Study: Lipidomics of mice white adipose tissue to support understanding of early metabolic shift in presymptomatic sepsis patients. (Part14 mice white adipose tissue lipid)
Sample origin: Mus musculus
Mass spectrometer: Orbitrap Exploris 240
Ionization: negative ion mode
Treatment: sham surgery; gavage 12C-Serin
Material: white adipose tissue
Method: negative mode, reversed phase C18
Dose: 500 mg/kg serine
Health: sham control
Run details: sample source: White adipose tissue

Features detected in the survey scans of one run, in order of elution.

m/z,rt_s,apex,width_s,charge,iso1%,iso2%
568.158,240,7.1e4,3,-,-,-
648.168,240,5.9e4,3,-,-,-
590.210,241,3.2e5,5,1,35,39
584.177,241,1.3e5,5,1,29,-
578.187,241,6.6e4,4,-,-,-
671.098,242,1.8e5,3,1,53,42
818.447,242,1.3e5,3,1,46,66
207.976,242,9.6e4,58,-,-,-
491.359,242,8.7e4,5,1,49,-
803.103,243,2.1e5,4,1,79,65
495.221,243,1.4e5,5,1,23,-
785.068,243,1.2e5,7,-,-,-
786.067,243,1.1e5,7,-,-,-
519.103,243,8.3e4,4,-,-,-
428.187,243,6.9e4,5,-,-,-
743.138,243,6.7e4,4,-,-,-
514.145,243,5.8e4,5,-,-,-
448.099,244,4.8e5,5,1,22,13
221.889,244,3.3e5,9,-,-,-
383.189,244,2.3e5,4,-,-,-
721.126,244,2.2e5,5,1,57,72
504.116,244,2.1e5,4,1,28,69
731.066,244,2.0e5,4,1,73,52
468.186,244,1.9e5,4,1,24,53
402.163,244,1.7e5,5,1,33,35
421.226,244,1.6e5,5,1,34,-
641.107,244,1.5e5,4,1,55,52
505.052,244,1.4e5,4,1,51,39
445.238,244,1.4e5,5,1,31,-
464.163,244,1.2e5,4,-,-,-
442.110,244,1.1e5,5,1,25,-
283.264,244,1.1e5,5,-,-,-
667.141,244,9.7e4,4,1,67,47
474.192,244,9.7e4,4,-,-,-
239.903,244,9.6e4,57,-,-,-
740.404,244,8.3e4,4,1,41,63
692.400,244,8.1e4,3,-,-,-
650.457,244,7.0e4,4,-,-,-
849.112,244,6.4e4,3,1,72,83
412.192,244,3.3e5,5,1,35,-
219.892,244,3.2e5,10,-,-,-
748.147,244,1.4e5,5,1,54,54
384.197,244,1.3e5,4,1,19,-
223.886,244,1.1e5,8,-,-,-
685.151,244,9.6e4,4,1,64,55
229.920,245,2.5e5,57,-,-,-
655.159,245,1.9e5,7,1,57,41
784.069,245,1.3e5,7,-,-,-
774.039,246,1.0e5,7,1,73,74
755.114,246,7.0e4,7,1,76,-
241.946,246,7.2e4,57,-,-,-
252.927,246,6.0e4,27,-,-,-
924.076,247,6.2e4,4,-,-,-
470.121,248,3.7e5,5,1,26,102
808.035,248,2.9e5,5,1,67,94
828.095,248,2.4e5,4,1,77,56
812.031,248,1.5e5,5,1,46,23
297.047,248,1.4e5,10,-,-,-
474.115,248,1.3e5,4,1,22,-
520.226,248,1.2e5,5,1,49,32
512.166,248,1.1e5,57,-,-,-
431.033,248,1.0e5,4,1,28,-
480.150,248,9.9e4,5,1,23,52
438.208,248,7.5e4,3,-,-,-
514.192,248,7.0e4,3,-,-,-
572.174,248,6.9e4,5,1,47,90
521.082,248,6.3e4,5,-,-,-
409.205,248,6.3e4,3,-,-,-
501.301,248,6.2e4,3,-,-,-
550.168,249,1.8e5,5,1,23,-
494.106,249,1.3e5,41,-,-,-
544.181,249,5.9e4,5,-,-,-
745.116,250,7.1e4,3,1,71,77
231.871,250,6.7e4,57,-,-,-
221.842,250,4.4e5,57,-,-,-
768.109,250,3.0e5,4,1,56,38
762.072,250,1.8e5,3,1,40,-
746.049,250,1.3e5,6,1,50,-
772.133,250,8.8e4,4,1,70,76
711.160,250,8.0e4,3,1,64,60
252.997,250,7.4e4,24,-,-,-
756.082,250,7.1e4,3,1,49,-
740.021,251,3.3e5,4,1,47,45
738.023,251,2.5e5,4,1,59,-
744.048,251,1.1e5,11,1,58,-
771.058,251,7.0e4,4,1,70,89
798.034,251,6.4e4,4,1,52,79
803.104,252,7.6e4,4,1,65,45
273.827,254,7.9e4,36,-,-,-
244.895,254,6.3e4,55,-,-,-
734.018,254,6.5e4,11,1,55,100
818.066,256,2.1e5,5,1,75,82
580.339,256,6.7e4,4,1,43,-
828.095,256,6.6e4,4,-,-,-
349.944,258,7.4e4,36,-,-,-
303.939,258,1.7e5,37,-,-,-
834.006,260,7.0e4,4,1,75,95
671.099,262,3.9e5,9,1,58,54
924.037,262,3.1e5,7,1,84,88
797.126,262,7.2e4,9,1,59,-
907.112,263,1.9e5,7,1,56,-
789.143,263,8.8e4,8,-,-,-
308.908,263,8.3e4,57,-,-,-
805.105,264,9.5e4,5,1,49,-
299.866,264,9.1e4,39,-,-,-
940.088,264,8.6e4,6,1,54,-
938.090,264,7.6e4,7,1,73,-
934.065,264,7.2e4,5,1,75,46
930.060,264,6.8e4,7,1,89,62
339.916,264,6.5e4,34,-,-,-
905.978,265,2.7e5,7,1,56,62
297.869,265,8.5e4,37,-,-,-
218.817,265,7.8e4,35,-,-,-
905.112,266,3.0e5,7,1,71,-
903.980,266,2.1e5,7,1,57,-
803.105,266,1.4e5,5,1,71,-
831.113,266,2.5e5,5,1,72,53
586.819,266,7.3e4,5,-,-,-
850.037,267,4.0e5,9,1,63,85
860.066,267,2.4e5,9,1,81,61
818.066,267,2.0e5,7,1,57,89
875.143,267,1.5e5,5,1,75,62
886.015,267,8.3e4,5,1,54,92
230.766,267,6.6e4,35,-,-,-
828.094,268,8.6e4,7,-,-,-
746.026,268,7.4e4,5,-,-,-
524.849,268,6.8e4,13,-,-,-
368.889,268,5.8e4,6,-,-,-
784.049,268,4.7e5,4,1,70,40
788.074,268,4.6e5,5,1,56,70
727.101,268,3.8e5,5,1,71,53
780.045,268,3.0e5,4,1,44,43
778.047,268,2.4e5,5,1,67,-
824.004,268,2.2e5,5,1,61,80
203.087,268,2.2e5,6,-,-,-
761.997,268,2.1e5,4,1,45,-
798.099,268,1.6e5,4,1,65,53
813.975,268,1.5e5,5,1,55,104
593.122,268,1.2e5,7,-,-,-
639.127,268,1.1e5,5,1,37,-
772.026,268,1.0e5,4,1,78,-
776.971,268,9.7e4,5,-,-,-
769.147,268,9.5e4,5,1,60,53
201.071,268,8.5e4,3,-,-,-
594.123,268,8.4e4,6,-,-,-
720.993,268,8.0e4,4,-,-,-
737.010,268,7.0e4,5,-,-,-
778.966,268,7.0e4,4,1,56,-
722.050,268,6.6e4,3,-,-,-
557.816,268,6.5e4,44,-,-,-
834.033,268,6.5e4,5,-,-,-
748.023,268,6.2e4,3,-,-,-
842.009,268,6.2e4,4,-,-,-
868.049,268,6.1e4,4,-,-,-
704.025,269,2.3e5,4,1,50,77
695.130,269,2.1e5,5,1,49,31
714.054,269,1.6e5,5,1,45,75
786.999,269,1.5e5,4,1,59,80
801.047,269,1.1e5,3,1,55,51
201.802,269,1.0e5,37,-,-,-
346.018,269,8.5e4,57,-,-,-
203.074,269,7.3e4,7,-,-,-
718.995,269,6.7e4,4,-,-,-
708.020,270,9.3e4,3,-,-,-
259.934,270,6.3e4,57,-,-,-
594.197,271,1.5e5,4,1,37,65
584.168,271,1.2e5,5,1,39,104
223.839,271,1.0e5,42,-,-,-
346.177,272,3.1e5,5,1,20,-
257.819,272,1.5e5,57,-,-,-
209.834,272,2.2e5,41,-,-,-
231.917,272,1.7e5,57,-,-,-
228.846,273,7.4e4,55,-,-,-
818.487,273,6.6e4,4,1,57,47
259.816,274,6.5e4,55,-,-,-
305.936,274,1.2e5,36,-,-,-
212.911,275,6.6e4,5,-,-,-
848.058,279,8.6e4,7,1,78,89
858.087,280,9.0e4,6,1,70,57
212.911,280,6.9e4,2,-,-,-
220.814,280,6.6e4,36,-,-,-
217.866,283,2.8e5,57,-,-,-
230.843,283,6.3e4,36,-,-,-
704.025,284,1.2e5,3,-,-,-
706.023,284,1.0e5,3,-,-,-
695.129,284,7.8e4,3,-,-,-
420.841,285,8.8e4,59,-,-,-
899.079,286,2.8e5,6,-,-,-
926.066,286,1.1e5,8,-,-,-
961.072,286,1.6e5,8,-,-,-
886.113,286,1.5e5,5,-,-,-
576.863,286,1.1e5,9,-,-,-
421.226,286,9.3e4,4,-,-,-
890.093,287,4.0e5,6,1,72,-
203.074,287,2.8e5,5,-,-,-
953.096,287,2.6e5,5,-,-,-
201.071,287,2.5e5,3,-,-,-
916.090,287,2.3e5,6,1,52,56
941.146,287,2.2e5,7,1,93,81
915.089,287,2.1e5,7,-,-,-
